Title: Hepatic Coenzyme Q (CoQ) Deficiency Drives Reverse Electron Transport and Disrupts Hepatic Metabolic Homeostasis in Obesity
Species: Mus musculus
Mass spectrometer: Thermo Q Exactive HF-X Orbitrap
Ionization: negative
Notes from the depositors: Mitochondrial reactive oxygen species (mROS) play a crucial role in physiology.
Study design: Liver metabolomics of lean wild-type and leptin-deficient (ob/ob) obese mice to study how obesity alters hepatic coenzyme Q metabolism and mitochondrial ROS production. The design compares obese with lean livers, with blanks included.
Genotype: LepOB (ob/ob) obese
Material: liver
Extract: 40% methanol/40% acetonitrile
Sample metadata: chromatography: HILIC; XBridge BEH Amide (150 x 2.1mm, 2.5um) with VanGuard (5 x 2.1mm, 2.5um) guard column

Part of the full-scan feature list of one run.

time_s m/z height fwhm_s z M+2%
379 545.015 6.3e4 5 - -
379 141.432 6.1e4 5 - -
379 417.322 6.0e4 5 - -
379 511.017 5.7e4 5 - -
379 327.046 5.6e4 8 - -
379 122.023 5.5e4 5 - -
379 113.025 5.5e4 5 - -
379 267.091 5.1e4 5 - -
379 171.028 4.9e4 5 - -
379 593.021 4.9e4 5 - -
379 627.019 4.8e4 5 - -
379 141.248 3.6e4 8 - -
379 680.959 3.3e4 5 - -
379 614.987 2.9e4 5 - -
379 215.015 2.9e4 7 - -
379 568.977 2.8e4 8 - -
379 166.984 2.6e4 6 - -
379 144.067 2.2e4 8 - -
379 82.003 2.2e4 8 - -
379 650.980 2.1e4 6 - -
379 505.000 2.1e4 12 - -
379 598.955 2.0e4 5 - -
379 696.990 1.9e4 5 - -
379 140.154 1.8e4 5 - -
379 587.004 1.7e4 8 - -
379 141.888 1.7e4 5 - -
379 216.924 1.7e4 30 - -
379 140.311 1.6e4 5 - -
379 317.977 1.5e4 9 - -
379 503.005 1.4e4 9 - -
380 199.070 1.4e5 5 - -
380 328.985 1.1e5 14 - -
380 252.047 1.1e5 5 - -
380 105.955 8.6e4 20 - -
380 209.984 5.1e4 4 - -
380 450.980 3.2e4 9 - -
380 532.983 3.1e4 8 - -
380 302.999 1.9e4 8 - -
380 197.994 1.8e4 9 - -
380 142.012 1.6e4 15 - -
380 162.104 1.5e4 11 - -
381 128.033 5.5e4 7 - -
381 84.009 2.4e4 8 - -
381 374.042 2.3e4 4 - -
381 210.036 2.0e4 5 - -
381 340.995 1.3e4 35 - -
383 156.997 1.5e5 20 - -
383 125.899 1.2e5 29 1 -
383 246.030 6.9e4 7 - -
383 78.966 5.6e4 35 - -
383 137.918 4.8e4 7 - -
383 159.887 4.3e4 19 - -
383 232.979 4.2e4 31 - -
383 328.033 3.8e4 5 - -
383 97.976 3.1e4 14 - -
383 172.023 2.6e4 4 - -
383 139.916 2.2e4 4 - -
383 241.968 2.1e4 89 - -
383 410.036 2.0e4 7 - -
383 276.008 1.6e4 5 - -
386 179.056 1.2e5 13 - -
386 144.078 6.5e4 6 - -
386 102.056 3.3e4 6 - -
386 176.818 3.1e4 25 - -
386 302.122 2.9e4 6 - -
386 111.009 1.3e4 8 - -
386 144.006 1.2e4 6 - -
387 236.759 1.2e5 18 - -
387 204.971 8.2e4 11 - -
387 191.020 8.0e4 12 1 -
387 147.030 6.2e4 12 - -
387 87.009 5.8e4 12 - -
387 374.993 5.2e4 20 - -
387 182.922 3.5e4 20 - -
387 183.028 3.4e4 6 - -
387 180.943 1.9e4 16 - -
387 226.081 1.4e4 5 - -
387 259.014 1.3e4 5 - -
387 344.959 1.2e4 27 - -
389 132.067 3.5e4 11 - -
392 238.757 2.6e4 18 - -
392 146.966 2.4e4 7 - -
394 127.052 3.9e4 7 - -
395 198.075 2.9e4 7 - -
396 130.051 6.9e4 13 - -
396 181.917 3.0e4 10 - -
396 180.814 1.5e4 22 - -
396 416.981 1.3e4 12 - -
396 212.054 1.3e4 11 - -
396 182.940 1.3e4 11 - -
398 256.996 1.2e5 48 - -
398 338.999 8.9e4 29 1 -
398 116.973 3.8e4 24 - -
398 421.002 3.6e4 41 - -
398 182.922 3.6e4 10 - -
398 236.953 3.4e4 29 - -
398 262.955 2.6e4 30 - -
398 486.974 2.5e4 28 - -
398 332.982 1.5e4 27 - -
398 302.948 1.4e4 47 - -
398 118.970 1.3e4 18 - -
399 158.910 1.3e5 10 - -
399 322.968 6.1e4 45 - -
399 404.971 3.5e4 30 1 -
399 368.977 3.4e4 58 - -
399 444.963 2.4e4 26 - -
399 205.073 1.5e4 14 - -
401 115.004 8.3e4 7 - -
403 166.018 4.9e4 5 - -
403 181.940 1.6e4 10 - -
405 143.916 1.3e5 32 - -
405 173.093 9.0e4 7 - -
405 240.964 5.6e4 35 - -
405 99.926 5.3e4 32 - -
405 362.960 4.8e4 43 - -
405 195.906 4.3e4 29 1 -
405 386.921 2.7e4 35 - -
405 220.945 2.7e4 46 - -
405 428.932 2.6e4 24 - -
405 114.934 2.1e4 39 - -
405 510.935 1.7e4 34 - -
405 201.113 1.3e4 8 - -
406 246.981 1.5e5 58 - -
406 90.971 6.6e4 30 - -
406 280.957 4.4e4 36 - -
406 286.917 2.2e4 41 - -
406 144.916 1.5e4 21 - -
406 368.920 1.2e4 46 - -
408 182.013 1.5e4 31 - -
408 118.927 1.3e4 37 - -
409 117.929 4.6e4 37 - -
409 294.947 4.2e4 15 - -
409 280.029 2.5e4 14 - -
409 468.924 2.0e4 18 - -
409 359.057 1.5e4 10 - -
409 206.950 1.5e4 28 - -
409 526.966 1.3e4 25 - -
410 217.033 9.5e4 12 - -
410 177.041 8.9e4 12 - -
410 277.054 6.1e4 10 - -
410 292.950 5.9e4 14 - -
410 277.974 5.8e4 10 1 -
410 413.092 3.6e4 10 - -
410 299.036 3.2e4 8 - -
410 272.883 2.9e4 18 - -
410 196.902 2.6e4 21 - -
410 274.879 2.2e4 10 - -
410 192.912 2.0e4 23 - -
412 341.109 1.4e5 7 1 -
412 401.130 8.7e4 7 1 -
412 87.045 8.6e4 115 - -
412 166.018 8.0e4 8 - -
412 368.064 6.5e4 7 - -
412 450.986 4.8e4 11 1 51
412 537.167 4.6e4 7 - -
412 308.042 4.4e4 5 - -
412 390.045 1.9e4 7 - -
412 352.856 1.7e4 8 - -
412 188.000 1.7e4 11 - -
412 200.893 1.7e4 15 - -
412 194.379 1.6e4 12 - -
412 195.727 1.6e4 12 - -
412 450.067 1.5e4 12 - -
413 122.970 7.7e4 7 - -
413 195.003 3.0e4 11 - -
413 181.917 2.7e4 7 - -
413 373.008 2.5e4 12 - -
414 114.017 2.2e4 9 - -
414 173.082 2.1e4 30 - -
416 187.098 9.7e4 9 1 -
416 171.039 3.6e4 7 - -
416 232.014 3.0e4 8 - -
416 134.046 2.9e4 13 - -
416 171.923 1.7e4 8 - -
416 244.906 1.3e4 38 - -
417 157.943 1.2e4 24 - -
418 76.970 1.4e5 49 - -
418 165.020 8.7e4 13 1 -
418 300.874 5.4e4 20 - -
418 256.922 3.7e4 21 - -
418 376.907 3.5e4 35 - -
418 334.896 2.5e4 28 - -
418 182.922 2.3e4 21 - -
418 131.046 2.2e4 15 - -
418 458.910 2.0e4 31 - -
418 180.935 1.8e4 9 - -
418 254.927 1.7e4 32 - -
418 326.909 1.3e4 38 - -
420 193.036 1.3e5 13 1 -
420 200.054 7.9e4 13 - -
420 310.935 6.9e4 35 - -
420 352.946 5.9e4 38 - -
420 262.910 3.1e4 30 - -
420 145.062 2.3e4 7 - -
420 434.949 2.2e4 36 - -
420 299.878 2.0e4 21 - -
420 342.921 1.9e4 22 - -
420 215.950 1.7e4 11 - -
420 402.888 1.6e4 16 - -
420 315.893 1.5e4 17 - -
420 474.941 1.3e4 35 - -
420 222.036 1.3e4 9 - -
421 296.883 4.6e4 23 - -
421 158.044 2.5e4 15 - -
421 294.887 2.2e4 23 - -
421 202.034 2.1e4 13 - -
421 301.874 1.7e4 15 - -
421 261.913 1.5e4 16 - -
421 292.892 1.3e4 23 - -
421 324.872 1.2e4 16 - -
422 237.916 1.4e5 58 - -
422 298.933 1.1e5 21 - -
422 298.879 8.9e4 20 - -
422 260.914 8.3e4 21 - -
422 314.894 5.9e4 23 - -
422 322.877 4.9e4 20 - -
422 235.920 4.9e4 37 - -
422 145.051 4.7e4 36 - -
422 374.860 4.4e4 23 - -
422 282.954 1.7e4 19 - -
422 416.899 1.6e4 28 - -
422 438.819 1.5e4 11 - -
422 284.914 1.4e4 50 - -
422 458.825 1.4e4 17 - -
422 460.821 1.3e4 13 - -
422 518.792 1.3e4 12 - -
423 156.943 1.4e5 57 - -
423 177.949 1.2e5 58 - -
423 376.856 1.0e5 19 1 105
423 242.904 9.0e4 23 - -
423 181.940 8.2e4 44 - -
423 380.847 7.1e4 17 1 47
423 182.938 5.6e4 36 - -
423 337.078 3.8e4 9 - -
423 160.934 3.7e4 26 - -
423 297.937 3.2e4 23 - -
423 392.938 2.9e4 35 - -
423 224.024 2.8e4 5 - -
423 304.918 2.6e4 35 - -
423 172.019 2.4e4 7 - -
423 175.953 2.2e4 21 - -
423 259.918 2.1e4 16 - -
423 202.982 1.8e4 33 - -
423 440.814 1.7e4 15 - -
423 340.926 1.5e4 24 - -
423 259.087 1.3e4 7 - -
423 212.926 1.3e4 21 - -
423 159.938 1.3e4 58 - -
423 338.930 1.2e4 16 - -
425 243.903 1.4e4 24 - -
426 264.926 2.0e4 31 - -
426 301.908 1.6e4 22 - -
426 299.933 1.5e4 21 - -
426 400.892 1.3e4 20 - -
426 319.918 1.2e4 28 - -
428 270.943 1.4e5 35 - -
428 158.939 1.2e5 58 - -
428 162.960 1.1e5 31 - -
428 188.940 1.0e5 31 - -
428 258.918 1.0e5 20 - -
428 228.932 9.7e4 30 - -
428 286.974 9.0e4 42 - -
428 294.904 4.7e4 31 - -
428 144.976 4.7e4 16 - -
428 346.929 4.1e4 36 - -
428 145.014 3.4e4 19 - -
428 134.973 1.8e4 20 - -
428 180.949 1.6e4 32 - -
428 173.068 1.5e4 5 - -
428 214.985 1.5e4 31 - -
428 375.860 1.4e4 16 - -
428 261.952 1.3e4 59 - -
429 100.986 8.1e4 31 - -
429 232.925 5.7e4 37 - -
429 262.948 3.3e4 21 - -
429 198.954 2.4e4 30 - -
429 295.941 2.1e4 58 - -
429 178.980 2.0e4 20 - -
430 253.057 6.0e4 20 - -
430 292.946 1.9e4 17 - -
430 212.835 1.3e4 36 - -
430 121.013 1.2e4 54 - -
431 431.587 1.4e4 10 - -
433 144.631 1.9e4 13 - -
433 135.971 1.7e4 80 - -
434 125.036 1.2e5 10 - -
434 363.102 7.9e4 9 - -
434 380.990 7.0e4 12 1 -
434 325.014 5.4e4 9 1 -
434 107.025 4.0e4 12 - -
434 229.026 2.8e4 8 - -
434 329.078 2.7e4 7 - -
434 195.100 2.7e4 16 - -
434 98.025 2.3e4 14 - -
434 450.984 1.7e4 14 - -
434 123.969 1.6e4 22 - -
434 134.894 1.6e4 14 - -
434 132.896 1.5e4 17 - -
434 97.041 1.4e4 12 - -
434 208.982 1.3e4 12 - -
435 303.051 1.4e5 12 - -
435 382.985 1.4e5 10 1 19
435 205.833 1.0e5 25 - -
435 225.796 1.0e5 74 - -
435 101.072 9.9e4 10 - -
435 649.215 8.6e4 6 - -
435 230.040 6.4e4 16 - -
435 109.041 6.2e4 12 - -
435 214.049 5.0e4 9 - -
435 400.996 4.7e4 12 - -
435 471.102 4.3e4 10 - -
435 157.873 4.1e4 81 - -
435 201.020 4.0e4 16 - -
435 206.984 3.6e4 12 - -
435 475.147 3.5e4 6 - -
435 329.087 3.1e4 9 - -
435 817.269 2.9e4 7 - -
435 353.053 2.9e4 9 - -
435 643.198 2.9e4 6 - -
435 155.932 2.8e4 9 - -
435 201.855 2.7e4 54 - -
435 227.794 2.7e4 55 - -
435 671.197 2.6e4 6 - -
435 351.060 2.5e4 12 - -
435 203.021 2.5e4 13 - -
435 557.150 2.5e4 8 - -
435 314.110 2.4e4 9 - -
435 182.940 2.3e4 20 - -
435 433.063 2.2e4 12 - -
435 224.948 2.2e4 44 - -
435 497.138 2.0e4 6 - -
435 399.000 1.9e4 10 - -
435 411.081 1.9e4 12 - -
435 243.039 1.9e4 10 - -
435 412.066 1.8e4 6 - -
435 277.974 1.7e4 25 - -
435 173.009 1.4e4 9 - -
435 118.023 1.3e4 28 - -
435 137.918 1.3e4 24 - -
435 207.927 1.2e4 109 - -
437 138.860 1.4e5 34 - -
437 243.030 8.8e4 13 - -
437 309.068 7.4e4 14 1 -
437 503.146 6.4e4 9 1 -
437 149.109 5.1e4 84 - -
437 563.167 3.1e4 9 - -
437 477.119 2.4e4 12 - -
437 157.051 2.1e4 48 - -
437 157.871 1.9e4 22 - -
437 351.069 1.7e4 9 - -
437 200.120 1.7e4 60 - -
437 94.975 1.6e4 21 - -
438 158.993 1.5e5 65 - -
438 242.960 1.4e5 13 - -
438 145.030 1.4e5 10 - -
438 236.759 1.4e5 17 - -
438 203.835 1.3e5 25 - -
438 179.919 1.1e5 43 - -
438 357.077 1.0e5 13 - -
438 395.116 9.0e4 10 - -
438 144.966 7.7e4 12 3 -
438 207.036 6.6e4 16 - -
438 153.933 5.7e4 10 - -
438 178.816 5.7e4 40 - -
438 116.900 5.7e4 37 - -
438 145.157 5.0e4 12 - -
438 389.099 4.6e4 10 - -
438 176.817 4.6e4 20 - -
438 251.838 4.5e4 27 - -
438 361.074 4.5e4 12 - -
438 325.033 4.2e4 16 - -
438 181.917 4.0e4 44 - -
438 417.098 3.9e4 12 - -
438 116.899 3.8e4 36 - -
438 385.054 3.8e4 13 - -
438 145.159 3.7e4 9 - -
438 84.046 3.5e4 10 - -
438 238.757 3.3e4 14 - -
438 336.098 3.1e4 9 - -
438 439.080 3.0e4 13 - -
438 207.830 2.9e4 42 - -
438 283.023 2.9e4 14 - -
438 182.922 2.8e4 20 - -
438 487.178 2.7e4 10 - -
438 308.099 2.6e4 13 - -
438 265.021 2.4e4 13 - -
438 261.003 2.3e4 10 - -
438 391.071 2.3e4 13 - -
438 118.897 2.3e4 20 - -
438 324.018 2.3e4 10 - -
438 145.495 2.3e4 13 - -
438 99.045 2.1e4 10 - -
438 525.127 1.7e4 10 - -
438 197.007 1.6e4 7 - -
438 499.101 1.6e4 9 - -
438 142.999 1.5e4 23 - -
438 98.954 1.5e4 32 - -
438 467.057 1.5e4 13 - -
438 497.129 1.5e4 6 - -
438 407.036 1.4e4 14 - -
